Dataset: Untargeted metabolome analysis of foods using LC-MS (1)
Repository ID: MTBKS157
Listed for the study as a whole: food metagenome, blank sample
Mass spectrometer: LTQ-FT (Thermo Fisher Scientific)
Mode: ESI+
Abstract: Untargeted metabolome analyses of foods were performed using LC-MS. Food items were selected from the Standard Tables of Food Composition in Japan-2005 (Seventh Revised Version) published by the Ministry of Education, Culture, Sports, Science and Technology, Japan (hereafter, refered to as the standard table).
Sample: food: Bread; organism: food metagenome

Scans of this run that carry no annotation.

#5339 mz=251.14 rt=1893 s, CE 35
146.990:50 204.121:48 233.137:999 234.079:57

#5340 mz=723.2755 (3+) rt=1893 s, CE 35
661.639:249 663.248:323 690.336:822 690.966:885 705.151:440 708.092:293 708.831:713 711.652:354 712.413:282 714.193:420 941.987:488 942.776:576 990.617:482 991.427:719 992.320:577 994.233:370 995.218:279 1020.594:231 1026.673:278 1035.010:438 1035.888:275 1862.864:260 1958.903:711 1962.435:287 1972.272:350 1978.201:301 1979.909:231 1995.193:999

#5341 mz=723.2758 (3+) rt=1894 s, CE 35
628.603:103 663.396:135 681.430:103 684.712:106 689.091:113 690.459:445 708.717:335 711.862:279 714.323:265 930.191:94 942.157:353 990.461:228 991.238:315 992.224:196 993.841:158 994.635:171 1019.938:155 1035.260:350 1922.990:198 1937.530:115 1969.137:195 1980.742:194 1985.169:181 1986.072:94 1987.199:672 1991.817:999 1994.301:169 1999.370:92

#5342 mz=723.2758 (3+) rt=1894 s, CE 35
663.650:197 678.666:192 684.183:185 685.238:289 688.378:133 690.635:558 695.199:138 705.497:164 708.697:597 710.333:195 711.584:484 712.632:237 714.269:311 941.958:276 942.660:629 943.627:135 990.516:187 991.217:483 992.125:637 994.269:587 1035.435:701 1920.667:412 1926.867:168 1949.256:999 1960.035:239 1971.228:284 1987.665:282 1990.248:144

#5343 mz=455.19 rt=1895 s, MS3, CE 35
200.119:43 213.747:38 228.013:280 242.045:35 324.448:32 341.108:35 342.219:120 356.153:999 369.347:58 410.141:63 427.120:397 437.153:303 438.278:565

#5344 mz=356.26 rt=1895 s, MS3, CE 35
199.821:153 228.105:411 297.046:118 304.042:49 310.555:132 321.257:492 322.245:73 338.244:999 339.239:598

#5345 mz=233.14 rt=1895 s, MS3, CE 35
147.000:427 204.060:999

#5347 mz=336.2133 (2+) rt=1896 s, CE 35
132.994:83 256.127:34 327.652:176 416.286:51 426.368:91 539.403:999 540.337:53

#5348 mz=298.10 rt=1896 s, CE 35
135.903:999 144.901:42 162.953:103 164.022:37 165.075:77 253.240:34 279.272:42 280.188:45

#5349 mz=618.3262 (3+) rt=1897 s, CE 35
456.545:267 531.490:90 569.006:211 574.427:570 575.190:163 588.163:106 589.451:90 590.937:128 598.334:159 599.594:92 601.913:192 605.080:107 607.170:532 607.906:118 633.633:92 674.124:177 683.074:492 683.729:201 731.131:92 739.258:361 740.034:316 796.686:375 797.667:106 851.985:154 852.752:134 858.710:104 861.312:999 862.133:115

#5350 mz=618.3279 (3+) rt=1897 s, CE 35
568.812:391 574.515:458 575.239:551 600.391:646 601.627:209 605.043:237 606.511:785 607.289:182 608.653:195 662.395:203 674.518:240 679.457:323 681.264:193 682.830:845 683.463:776 723.083:228 727.680:305 729.680:194 730.645:320 739.748:999 769.850:187 787.766:342 796.799:929 850.108:209 852.687:357 858.901:202 861.030:656 861.710:695

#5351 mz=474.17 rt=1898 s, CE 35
327.149:999 345.242:171 456.202:294

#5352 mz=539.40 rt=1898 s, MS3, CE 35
426.411:254 511.504:999 522.398:31

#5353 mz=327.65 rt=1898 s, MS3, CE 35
143.250:60 156.784:87 170.851:205 213.826:113 229.075:616 239.254:301 251.243:154 256.312:999 269.482:48 270.484:381 284.092:77 294.887:115 313.755:725 314.802:62 318.769:632

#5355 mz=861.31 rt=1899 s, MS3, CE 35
310.297:48 330.469:134 355.466:83 458.461:125 499.568:54 501.061:123 568.230:50 665.532:32 714.450:88 723.947:66 748.266:197 774.531:63 777.359:52 794.118:38 803.140:93 804.148:193 826.583:199 832.362:86 835.549:119 838.813:552 843.339:689 844.536:66 847.536:94 852.296:999

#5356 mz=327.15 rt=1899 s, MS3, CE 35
131.970:67 242.192:70 252.202:47 259.171:715 284.212:999 302.186:64

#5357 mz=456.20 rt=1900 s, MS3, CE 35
327.229:999 345.239:205 412.468:35 428.172:390 438.224:97 446.933:36

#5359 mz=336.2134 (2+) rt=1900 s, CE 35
132.995:95 256.192:35 327.713:202 416.214:55 426.385:79 539.385:999 540.470:47

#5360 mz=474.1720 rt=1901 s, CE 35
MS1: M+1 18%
327.169:999 345.193:245 456.205:233

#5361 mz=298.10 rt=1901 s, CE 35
135.965:999 163.007:106

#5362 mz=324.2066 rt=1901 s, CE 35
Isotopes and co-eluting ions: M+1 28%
268.105:999

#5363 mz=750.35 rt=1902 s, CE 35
464.105:31 563.275:67 588.415:34 599.215:36 665.879:41 666.481:125 678.321:52 692.644:35 694.509:34 695.727:75 696.354:820 713.945:44 732.185:999 736.159:52 739.578:75 741.410:31

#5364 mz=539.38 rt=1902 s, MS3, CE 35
425.775:42 426.437:200 511.522:999 522.536:33

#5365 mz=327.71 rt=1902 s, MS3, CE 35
171.131:348 229.131:501 239.500:714 256.235:844 270.326:439 278.523:86 284.197:117 300.228:390 313.805:999 318.781:358

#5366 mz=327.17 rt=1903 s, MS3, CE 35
131.951:101 242.097:117 243.177:40 252.066:84 259.168:773 284.090:999 299.222:42 302.054:62

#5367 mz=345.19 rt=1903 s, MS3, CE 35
327.166:999

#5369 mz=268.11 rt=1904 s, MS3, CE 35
212.087:999 252.206:60

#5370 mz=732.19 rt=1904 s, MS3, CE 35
336.336:33 380.335:41 500.029:35 563.161:237 581.174:34 599.282:78 666.260:200 678.193:148 696.287:999 714.286:69

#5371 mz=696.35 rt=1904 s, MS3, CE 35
318.190:56 336.130:32 344.055:30 361.360:39 446.050:78 451.269:43 464.306:397 465.276:64 545.259:61 563.319:999 571.603:43 661.555:221 678.265:577 679.224:31

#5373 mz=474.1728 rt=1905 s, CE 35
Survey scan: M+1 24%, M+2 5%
327.142:999 345.108:277 456.243:258

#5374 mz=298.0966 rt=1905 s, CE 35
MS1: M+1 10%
136.066:999 145.027:34 162.962:120

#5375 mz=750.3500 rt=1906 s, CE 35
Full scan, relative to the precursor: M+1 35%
563.256:110 599.265:36 666.265:161 678.268:76 696.351:605 729.753:49 732.254:999 734.605:31 735.207:55 737.178:65

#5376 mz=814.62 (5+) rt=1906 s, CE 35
338.278:91 561.534:47 666.607:87 729.759:33 730.722:46 794.833:39 800.961:315 802.557:31 847.513:61 870.760:32 929.332:54 933.138:99 933.803:999 962.146:492 1000.081:46 1200.396:186 1201.212:88 1201.836:39 1305.521:48 1306.571:52 1940.546:52 1962.733:54 1965.932:55 1989.743:64 1990.573:350 1994.096:38

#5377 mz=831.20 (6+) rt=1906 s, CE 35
808.767:371 810.845:339 811.891:417 814.800:314 815.786:366 816.669:637 817.862:374 819.622:999 820.786:990 822.180:274 905.365:308 934.920:284 935.556:267 944.305:572 947.830:463 955.354:278 960.176:267 968.048:240 1149.010:279 1901.217:347 1902.894:503 1921.166:250 1950.781:339 1964.037:809 1966.357:679 1970.211:764 1974.487:270 1995.767:547

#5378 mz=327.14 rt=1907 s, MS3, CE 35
132.063:67 242.085:91 252.125:61 259.215:792 284.082:999 299.161:33 302.148:38

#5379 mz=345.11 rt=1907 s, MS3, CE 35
327.142:999

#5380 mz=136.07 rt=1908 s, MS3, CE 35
119.050:999

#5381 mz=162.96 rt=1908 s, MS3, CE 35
97.074:243 115.002:55 144.920:999 154.736:31

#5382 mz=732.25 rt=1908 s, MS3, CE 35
361.287:35 500.276:31 563.275:96 588.204:41 599.273:59 666.274:265 678.258:164 696.405:999 714.254:33 717.892:37 718.705:32

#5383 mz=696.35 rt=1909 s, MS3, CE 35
222.226:75 290.227:37 318.337:83 336.182:322 339.407:64 353.032:210 361.433:87 446.266:194 447.213:110 464.212:532 535.573:58 536.363:54 545.417:112 553.123:44 563.305:999 598.547:91 617.374:30 660.492:178 661.248:162 678.384:909

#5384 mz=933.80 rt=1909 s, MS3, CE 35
336.759:48 428.866:44 506.997:34 527.888:35 554.078:164 561.867:443 562.577:43 609.530:35 649.622:52 652.370:660 658.683:98 667.071:214 710.960:36 719.893:52 725.523:63 800.663:999 801.595:290 810.032:124 827.499:113 829.647:52 837.532:81 849.522:113 865.273:220 866.529:113 880.670:91 920.071:360

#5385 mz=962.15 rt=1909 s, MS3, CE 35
322.839:666 456.453:132 552.599:830 608.940:276 619.909:999 668.275:104 710.007:663 712.921:316 714.987:484 873.329:705

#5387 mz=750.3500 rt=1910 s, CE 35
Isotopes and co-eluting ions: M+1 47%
563.372:91 666.291:151 678.453:109 692.512:40 696.365:762 709.711:34 713.944:42 732.245:999 735.940:58 737.576:52 739.614:48

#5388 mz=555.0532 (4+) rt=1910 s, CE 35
387.859:170 476.401:310 486.801:184 512.648:279 537.637:208 543.286:215 544.284:360 546.274:944 547.050:363 634.560:263 635.336:191 658.882:335 663.891:323 668.396:292 669.370:234 683.488:167 695.982:225 697.116:519 701.450:189 702.479:496 707.128:547 713.650:346 714.502:171 1876.310:207 1887.950:999 1937.206:269 1941.048:907 1985.247:590

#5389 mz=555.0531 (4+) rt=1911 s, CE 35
470.274:236 476.215:349 508.485:288 512.892:214 544.120:583 546.669:999 583.202:315 620.913:281 626.217:276 634.710:302 658.865:384 659.745:269 663.662:209 665.158:221 668.120:234 669.196:328 683.410:291 691.878:263 696.074:350 697.050:227 702.066:245 702.857:297 707.375:447 713.644:376 1963.391:325 1972.277:236 1989.562:279 1997.409:558

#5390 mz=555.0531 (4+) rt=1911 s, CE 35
476.143:372 501.471:194 508.891:391 530.645:278 536.949:196 540.099:249 541.623:201 543.866:311 544.592:210 545.479:192 546.612:999 620.892:372 634.362:370 658.831:340 659.571:200 664.125:271 665.218:286 668.248:273 669.132:237 670.086:228 683.440:270 695.871:207 696.902:511 697.631:427 702.315:435 707.170:540 713.795:315 1951.803:202

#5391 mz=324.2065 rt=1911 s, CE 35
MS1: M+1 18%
212.116:32 268.134:999

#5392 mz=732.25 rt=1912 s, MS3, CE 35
354.295:37 361.337:41 563.260:138 599.181:38 666.375:318 678.103:122 696.262:999 723.004:44

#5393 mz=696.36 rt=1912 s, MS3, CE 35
305.405:42 318.067:102 336.218:69 337.058:32 353.192:156 361.408:59 451.291:120 464.275:348 536.044:64 563.259:999 661.301:356 678.432:644

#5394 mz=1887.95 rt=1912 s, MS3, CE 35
580.368:36 886.258:53 1652.069:60 1762.346:80 1767.251:147 1779.098:138 1784.635:93 1843.973:58 1844.927:249 1850.137:999 1853.522:726 1856.768:42 1866.937:100 1876.129:100 1886.001:278

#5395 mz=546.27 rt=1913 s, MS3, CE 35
229.805:210 231.211:143 364.877:53 365.784:141 379.773:642 380.673:118 446.098:485 476.026:999 488.500:91 497.013:678 501.580:103 518.721:791 524.028:218 525.733:867 534.340:369 536.948:771 539.173:287
